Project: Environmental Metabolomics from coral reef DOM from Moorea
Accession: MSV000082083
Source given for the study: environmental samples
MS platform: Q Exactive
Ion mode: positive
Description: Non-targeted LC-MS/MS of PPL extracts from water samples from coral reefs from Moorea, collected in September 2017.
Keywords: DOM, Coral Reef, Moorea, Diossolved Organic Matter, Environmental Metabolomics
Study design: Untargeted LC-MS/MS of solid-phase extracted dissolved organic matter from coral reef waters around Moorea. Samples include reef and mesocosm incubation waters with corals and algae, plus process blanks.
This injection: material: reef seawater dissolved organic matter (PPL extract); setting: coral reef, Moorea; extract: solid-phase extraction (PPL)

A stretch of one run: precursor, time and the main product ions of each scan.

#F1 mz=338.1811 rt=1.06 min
[m/z 98.0603: 16, m/z 121.0284: 21, m/z 130.0865: 17, m/z 144.1022: 34, m/z 160.0971: 100, m/z 181.0494: 16, m/z 204.1232: 15, m/z 288.1084: 14, m/z 288.1446: 15, m/z 306.1547: 80]

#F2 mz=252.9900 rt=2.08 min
[m/z 111.0444: 5, m/z 112.0521: 5, m/z 118.9493: 4, m/z 130.9495: 4, m/z 148.9599: 100, m/z 158.9443: 17, m/z 190.9705: 58, m/z 235.1129: 6, m/z 235.1462: 4, m/z 252.9896: 19]

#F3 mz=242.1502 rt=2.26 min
[m/z 80.0497: 2, m/z 97.0649: 3, m/z 119.0857: 1, m/z 164.1073: 12, m/z 182.1178: 20, m/z 196.1338: 1, m/z 200.1284: 69, m/z 224.1615: 2, m/z 242.1518: 100]

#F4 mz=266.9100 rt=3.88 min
[m/z 111.0441: 90, m/z 119.0858: 61, m/z 141.0701: 68, m/z 161.0960: 65, m/z 203.1428: 100, m/z 222.1125: 90, m/z 235.1103: 68, m/z 235.1697: 93, m/z 249.1129: 77, m/z 250.1078: 74]

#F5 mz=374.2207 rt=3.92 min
[m/z 77.0056: 17, m/z 95.0160: 70, m/z 145.0680: 100, m/z 147.0473: 45, m/z 189.0941: 36, m/z 233.1201: 19, m/z 311.1122: 9, m/z 321.1334: 10, m/z 321.1729: 25, m/z 339.1075: 11]

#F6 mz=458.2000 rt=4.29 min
[m/z 317.1018: 54, m/z 345.1326: 53, m/z 359.1509: 67, m/z 377.1187: 65, m/z 377.1655: 79, m/z 395.1308: 61, m/z 405.1162: 57, m/z 405.1617: 86, m/z 423.1276: 100, m/z 423.1682: 69]

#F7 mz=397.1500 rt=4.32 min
[m/z 255.1014: 36, m/z 273.1132: 40, m/z 287.1281: 36, m/z 319.1214: 43, m/z 333.1344: 44, m/z 361.1295: 47, m/z 365.1303: 56, m/z 379.1402: 64, m/z 380.1316: 40, m/z 397.1522: 100]

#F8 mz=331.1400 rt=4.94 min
[m/z 81.0700: 100, m/z 93.0699: 91, m/z 95.0856: 63, m/z 107.0855: 84, m/z 121.0648: 78, m/z 128.0706: 78, m/z 130.0864: 59, m/z 135.0805: 81, m/z 173.1328: 70, m/z 285.0866: 71]

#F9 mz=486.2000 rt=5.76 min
[m/z 313.1072: 64, m/z 331.1175: 71, m/z 345.1337: 60, m/z 373.1276: 79, m/z 373.1668: 61, m/z 391.1367: 86, m/z 409.1483: 63, m/z 433.1868: 62, m/z 437.1406: 100, m/z 451.1519: 100]

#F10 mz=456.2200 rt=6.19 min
[m/z 315.1223: 69, m/z 343.1546: 78, m/z 361.1277: 83, m/z 361.1661: 65, m/z 389.1164: 73, m/z 389.1670: 62, m/z 403.1797: 85, m/z 407.1264: 90, m/z 421.1473: 100, m/z 421.1881: 80]

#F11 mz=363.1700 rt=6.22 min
[m/z 87.0442: 94, m/z 155.0704: 71, m/z 271.1677: 63, m/z 285.1487: 60, m/z 299.1625: 80, m/z 303.1311: 100, m/z 317.1385: 69, m/z 317.1753: 67, m/z 327.1594: 81, m/z 345.1723: 97]

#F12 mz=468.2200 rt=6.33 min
[m/z 327.1600: 48, m/z 355.1559: 64, m/z 373.1234: 51, m/z 373.1683: 57, m/z 387.1861: 50, m/z 401.1642: 53, m/z 415.1783: 66, m/z 419.1334: 53, m/z 433.1432: 55, m/z 433.1936: 100]

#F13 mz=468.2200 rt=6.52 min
[m/z 135.0805: 63, m/z 209.1175: 54, m/z 355.1561: 58, m/z 373.1685: 60, m/z 387.1841: 55, m/z 401.1635: 55, m/z 415.1760: 68, m/z 433.1436: 52, m/z 433.1947: 100, m/z 451.1989: 54]

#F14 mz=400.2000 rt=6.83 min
[m/z 259.1319: 47, m/z 273.1114: 47, m/z 287.1266: 53, m/z 305.1368: 88, m/z 319.1527: 57, m/z 323.1475: 54, m/z 333.1313: 70, m/z 351.1427: 100, m/z 365.1581: 97, m/z 383.1710: 63]

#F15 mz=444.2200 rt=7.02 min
[m/z 303.1232: 64, m/z 317.1015: 61, m/z 317.1387: 75, m/z 331.1545: 77, m/z 349.1280: 78, m/z 349.1654: 66, m/z 377.1604: 100, m/z 395.1333: 76, m/z 395.1791: 86, m/z 409.1939: 70]

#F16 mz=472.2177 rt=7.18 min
[m/z 299.1277: 56, m/z 317.1381: 63, m/z 331.1540: 49, m/z 345.1330: 67, m/z 359.1490: 62, m/z 377.1607: 79, m/z 395.1732: 49, m/z 405.1530: 90, m/z 423.1680: 100, m/z 437.1805: 83]

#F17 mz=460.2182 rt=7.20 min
[m/z 273.1121: 74, m/z 287.1281: 58, m/z 291.1224: 59, m/z 315.1222: 71, m/z 333.1325: 83, m/z 347.1497: 60, m/z 351.1440: 73, m/z 365.1626: 64, m/z 393.1531: 100, m/z 411.1662: 96]

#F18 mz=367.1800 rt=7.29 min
[m/z 173.0959: 62, m/z 187.1114: 72, m/z 229.1219: 80, m/z 243.1380: 70, m/z 257.1169: 72, m/z 271.1328: 65, m/z 275.1281: 62, m/z 289.1431: 100, m/z 317.1385: 62, m/z 349.1656: 63]

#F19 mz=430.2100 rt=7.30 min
[m/z 233.1174: 50, m/z 247.0961: 50, m/z 275.1273: 59, m/z 303.1222: 73, m/z 317.1380: 61, m/z 321.1330: 62, m/z 335.1491: 86, m/z 363.1438: 85, m/z 381.1550: 100, m/z 395.1691: 70]

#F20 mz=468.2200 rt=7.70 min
[m/z 99.0441: 46, m/z 267.1379: 46, m/z 313.1436: 57, m/z 341.1381: 73, m/z 355.1539: 56, m/z 373.1642: 85, m/z 401.1581: 62, m/z 419.1721: 100, m/z 433.1822: 78, m/z 451.1968: 66]

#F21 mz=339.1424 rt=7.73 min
[m/z 83.0857: 8, m/z 115.0390: 10, m/z 131.1067: 14, m/z 132.1102: 11, m/z 143.1069: 9, m/z 173.0810: 15, m/z 174.0845: 16, m/z 261.1493: 9, m/z 307.1539: 8, m/z 339.1418: 100]

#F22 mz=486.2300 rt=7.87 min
[m/z 135.0805: 88, m/z 209.1174: 64, m/z 229.1438: 74, m/z 230.1471: 65, m/z 359.1493: 84, m/z 387.1435: 74, m/z 391.1771: 65, m/z 405.1527: 64, m/z 419.1692: 96, m/z 437.1834: 100]

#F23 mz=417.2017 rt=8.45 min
[m/z 99.0442: 2, m/z 161.0598: 6, m/z 162.0633: 5, m/z 217.1224: 16, m/z 218.1259: 30, m/z 239.1253: 13, m/z 293.1725: 5, m/z 363.2146: 12, m/z 381.2250: 42, m/z 417.2007: 100]

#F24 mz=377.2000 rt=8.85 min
[m/z 95.0854: 25, m/z 107.0854: 26, m/z 119.0856: 26, m/z 267.1375: 27, m/z 299.1642: 46, m/z 317.1750: 32, m/z 327.1594: 34, m/z 345.1700: 37, m/z 359.1855: 31, m/z 377.1960: 100]

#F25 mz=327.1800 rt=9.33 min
[m/z 98.9842: 61, m/z 174.9923: 11, m/z 251.0003: 2, m/z 327.1779: 100]

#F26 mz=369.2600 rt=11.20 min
[m/z 81.0699: 3, m/z 90.0548: 3, m/z 91.0542: 2, m/z 95.0855: 3, m/z 107.0846: 2, m/z 109.1015: 3, m/z 171.1161: 2, m/z 189.1629: 3, m/z 277.2122: 2, m/z 369.2616: 100]

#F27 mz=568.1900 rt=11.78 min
[m/z 91.0575: 41, m/z 167.0562: 21, m/z 223.0637: 31, m/z 225.0424: 19, m/z 237.0792: 84, m/z 285.0089: 31, m/z 299.0611: 100, m/z 355.0701: 73, m/z 359.0295: 13, m/z 371.1016: 21]

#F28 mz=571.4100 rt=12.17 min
[m/z 209.1150: 100, m/z 227.1176: 3, m/z 227.2014: 10, m/z 228.2055: 6, m/z 431.2549: 7, m/z 571.4110: 95]
